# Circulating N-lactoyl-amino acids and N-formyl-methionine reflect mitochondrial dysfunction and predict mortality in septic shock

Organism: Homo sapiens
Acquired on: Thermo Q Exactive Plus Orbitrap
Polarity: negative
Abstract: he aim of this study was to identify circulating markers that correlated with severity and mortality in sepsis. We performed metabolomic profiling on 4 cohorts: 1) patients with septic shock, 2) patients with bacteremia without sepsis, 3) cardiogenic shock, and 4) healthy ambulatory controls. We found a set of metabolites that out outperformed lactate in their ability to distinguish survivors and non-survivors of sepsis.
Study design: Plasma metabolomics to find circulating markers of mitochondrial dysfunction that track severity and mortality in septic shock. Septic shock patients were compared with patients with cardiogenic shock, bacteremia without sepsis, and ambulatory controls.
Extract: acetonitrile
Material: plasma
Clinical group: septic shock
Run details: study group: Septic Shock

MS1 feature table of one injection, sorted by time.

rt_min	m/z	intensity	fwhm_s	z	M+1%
3.03	291.049	1.2e5	11	-	-
3.03	520.139	1.0e5	24	-	-
3.03	421.152	7.7e4	9	-	-
3.05	373.132	8.2e5	11	1	20
3.05	700.289	3.7e5	8	1	42
3.05	330.126	2.7e5	11	1	27
3.05	134.047	2.4e5	9	-	-
3.05	392.127	2.0e5	9	-	-
3.05	463.147	1.8e5	7	-	-
3.05	376.104	1.4e5	8	-	-
3.05	509.184	1.2e5	8	-	-
3.05	282.048	1.2e5	29	-	-
3.05	379.142	9.8e4	25	-	-
3.05	450.084	8.4e4	9	-	-
3.05	451.159	6.8e4	8	-	-
3.05	399.132	6.2e4	13	-	-
3.05	187.044	6.2e4	8	-	-
3.07	512.184	4.9e5	9	1	25
3.07	360.109	4.2e5	18	1	20
3.07	148.070	2.1e5	17	-	-
3.07	124.002	1.8e5	19	-	-
3.07	344.157	1.6e5	11	2	53
3.07	280.976	1.1e5	8	-	-
3.07	178.132	1.1e5	24	-	-
3.07	573.195	1.1e5	8	-	-
3.07	115.015	1.1e5	11	-	-
3.07	297.084	8.2e4	9	-	-
3.07	264.001	7.5e4	11	-	-
3.07	403.249	7.0e4	9	-	-
3.07	106.041	6.9e4	22	-	-
3.07	625.298	6.0e4	6	-	-
3.09	216.034	4.0e5	11	-	-
3.09	137.024	4.0e5	19	-	-
3.09	393.121	3.9e5	8	1	15
3.09	385.091	3.4e5	9	1	25
3.09	263.054	2.1e5	11	-	-
3.09	201.027	1.5e5	14	-	-
3.09	203.033	1.4e5	8	-	-
3.09	382.091	1.3e5	8	-	-
3.09	127.001	1.2e5	27	-	-
3.09	200.033	1.2e5	8	-	-
3.09	376.131	1.0e5	11	-	-
3.09	260.054	8.0e4	12	-	-
3.09	158.082	6.1e4	14	-	-
3.11	83.025	9.5e5	18	-	-
3.11	392.075	1.6e5	8	-	-
3.11	401.064	1.2e5	9	-	-
3.11	158.021	1.1e5	11	-	-
3.11	405.065	8.1e4	9	-	-
3.11	172.000	7.7e4	21	-	-
3.11	266.028	7.2e4	7	-	-
3.11	181.073	6.6e4	7	-	-
3.11	495.296	6.5e4	7	-	-
3.11	135.012	6.4e4	7	-	-
3.13	407.281	1.3e5	21	-	-
3.13	317.089	1.1e5	7	-	-
3.13	615.178	9.2e4	8	-	-
3.15	159.103	4.7e5	25	-	-
3.15	245.994	2.3e5	5	-	-
3.15	236.010	1.4e5	5	-	-
3.15	677.205	7.1e4	5	-	-
3.15	509.275	6.6e4	8	-	-
3.17	239.009	8.4e5	7	-	-
3.17	135.066	4.5e5	7	-	-
3.17	195.087	3.7e5	8	-	-
3.17	432.105	3.3e5	6	-	-
3.17	241.007	2.7e5	7	-	-
3.17	547.184	2.3e5	9	-	-
3.17	92.026	2.1e5	15	-	-
3.17	394.141	7.7e4	11	-	-
3.17	613.225	6.8e4	5	-	-
3.19	557.169	8.9e5	8	1	25
3.19	425.120	7.0e5	8	1	24
3.19	220.065	4.3e5	7	-	-
3.19	273.171	3.5e5	26	-	-
3.19	504.165	3.0e5	8	-	-
3.19	317.066	2.4e5	19	-	-
3.19	364.112	1.5e5	12	-	-
3.19	361.027	1.2e5	9	-	-
3.19	172.993	1.2e5	22	-	-
3.19	243.077	1.2e5	6	-	-
3.19	147.030	1.0e5	31	-	-
3.19	213.040	9.8e4	28	-	-
3.19	381.064	9.3e4	6	-	-
3.19	503.159	8.0e4	5	-	-
3.19	614.227	7.9e4	7	-	-
3.19	192.990	7.0e4	6	-	-
3.19	90.010	5.8e4	35	-	-
3.20	171.008	1.1e6	8	-	-
3.20	111.020	4.1e5	9	-	-
3.20	286.925	3.9e5	9	-	-
3.20	173.005	3.9e5	9	-	-
3.20	135.895	3.2e5	14	-	-
3.20	612.196	3.0e5	8	-	-
3.20	343.060	2.6e5	13	-	-
3.20	112.047	1.6e5	9	-	-
3.20	290.920	1.6e5	7	-	-
3.20	624.269	1.4e5	8	-	-
3.20	325.111	1.4e5	6	-	-
3.20	110.025	1.1e5	9	-	-
